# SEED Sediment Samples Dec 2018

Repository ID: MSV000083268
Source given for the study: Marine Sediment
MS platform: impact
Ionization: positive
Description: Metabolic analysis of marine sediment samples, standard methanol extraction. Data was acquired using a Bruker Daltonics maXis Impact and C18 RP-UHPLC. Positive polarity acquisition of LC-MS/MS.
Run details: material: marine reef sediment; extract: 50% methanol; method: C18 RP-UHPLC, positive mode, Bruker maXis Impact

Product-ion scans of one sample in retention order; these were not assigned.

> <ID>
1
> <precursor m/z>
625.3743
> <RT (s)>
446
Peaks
477.991  49
540.007  110
622.029  999
623.032  245
625.370  53

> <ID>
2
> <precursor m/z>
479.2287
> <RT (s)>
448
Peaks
80.948  37
479.228  999

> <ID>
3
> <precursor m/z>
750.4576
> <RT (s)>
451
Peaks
90.981  11
158.963  14
216.924  33
226.954  12
307.264  61
308.268  21
684.416  54
684.917  29
685.919  12
724.427  15
747.358  11
748.436  17
750.456  999

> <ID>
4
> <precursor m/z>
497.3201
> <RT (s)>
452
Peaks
158.963  30
226.953  17
494.296  18
497.319  999

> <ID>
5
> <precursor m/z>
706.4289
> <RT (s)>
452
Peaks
131.069  17
133.087  20
226.952  22
307.264  52
308.268  19
640.386  16
644.007  34
703.414  16
704.428  16
706.429  999

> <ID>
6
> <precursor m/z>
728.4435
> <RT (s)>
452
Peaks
133.091  19
216.919  18
226.955  21
227.205  15
255.233  20
307.261  55
662.400  16
662.920  14
692.911  24
693.415  14
709.748  21
724.762  26
725.427  30
728.442  999

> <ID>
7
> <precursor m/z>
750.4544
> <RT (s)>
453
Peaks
158.963  34
200.951  42
216.926  32
226.952  35
307.259  62
507.272  64
684.426  38
684.916  46
724.442  29
750.454  999

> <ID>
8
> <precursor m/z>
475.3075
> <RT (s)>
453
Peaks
89.059  15
128.953  17
200.953  26
333.186  15
473.345  15
475.305  999

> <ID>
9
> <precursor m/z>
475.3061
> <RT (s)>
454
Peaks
64.979  22
103.076  25
200.956  30
473.347  22
475.305  999

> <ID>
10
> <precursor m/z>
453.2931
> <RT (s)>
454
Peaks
453.291  999

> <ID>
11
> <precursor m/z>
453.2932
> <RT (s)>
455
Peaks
451.225  83
453.294  999

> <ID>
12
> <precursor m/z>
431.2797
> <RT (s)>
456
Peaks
90.976  52
158.967  49
226.949  31
431.279  999

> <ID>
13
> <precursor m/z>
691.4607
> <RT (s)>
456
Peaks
216.921  93
226.951  171
352.898  55
688.431  47
689.926  93
691.461  999

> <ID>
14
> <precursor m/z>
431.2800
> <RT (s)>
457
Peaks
90.976  226
158.964  254
312.298  135
429.265  161
431.281  999

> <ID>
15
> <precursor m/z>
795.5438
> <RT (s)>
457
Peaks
794.479  11
794.983  13
795.545  999

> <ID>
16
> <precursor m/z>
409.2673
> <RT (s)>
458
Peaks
409.266  999

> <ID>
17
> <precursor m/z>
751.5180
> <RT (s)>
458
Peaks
750.453  8
750.958  5
751.517  999

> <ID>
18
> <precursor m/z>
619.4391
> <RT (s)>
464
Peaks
331.953  9
351.960  6
393.972  13
413.978  8
415.972  10
455.989  11
475.996  12
477.989  21
540.008  57
558.016  19
619.439  999

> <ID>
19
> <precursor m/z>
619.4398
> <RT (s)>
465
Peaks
125.992  6
289.944  7
331.953  12
351.958  10
373.965  6
393.973  23
413.980  15
415.976  11
416.952  5
455.988  19
457.980  8
475.993  23
477.990  38
540.005  100
541.007  6
558.013  32
597.021  6
619.439  999

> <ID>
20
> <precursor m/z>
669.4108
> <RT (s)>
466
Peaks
133.088  22
200.953  31
216.922  17
226.949  18
307.266  22
527.290  20
527.794  16
667.422  40
669.411  999

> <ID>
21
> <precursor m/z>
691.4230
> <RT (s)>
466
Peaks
128.951  61
216.922  113
226.950  176
437.192  139
439.189  180
549.303  66
625.388  83
625.886  130
626.047  45
691.430  999

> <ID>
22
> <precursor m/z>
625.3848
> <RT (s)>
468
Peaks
540.006  135
558.018  45
622.029  999
623.032  258
625.384  367

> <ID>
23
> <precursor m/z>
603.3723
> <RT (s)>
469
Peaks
89.060  9
307.263  9
461.248  7
600.345  9
603.372  999

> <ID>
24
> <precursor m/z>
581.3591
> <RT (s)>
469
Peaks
307.262  15
581.358  999

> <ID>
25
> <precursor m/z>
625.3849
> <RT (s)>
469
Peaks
477.992  55
540.007  101
558.018  48
622.028  999
623.031  270
625.386  48

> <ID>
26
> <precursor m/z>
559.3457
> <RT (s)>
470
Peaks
95.084  6
158.963  5
307.264  16
308.264  7
559.346  999

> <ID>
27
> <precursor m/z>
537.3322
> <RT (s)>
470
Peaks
89.060  6
307.264  20
537.332  999

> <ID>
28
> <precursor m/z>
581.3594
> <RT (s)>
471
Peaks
249.159  35
515.320  81
515.813  57
578.348  32
579.347  32
581.356  999

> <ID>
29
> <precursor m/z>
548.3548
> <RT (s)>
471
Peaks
90.976  61
109.101  56
147.116  54
216.921  104
307.267  116
515.319  999
515.819  607
516.322  327
516.828  142
545.404  236
546.337  62
546.407  87

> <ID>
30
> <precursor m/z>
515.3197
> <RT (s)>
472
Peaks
95.084  6
133.085  7
307.267  19
515.318  999
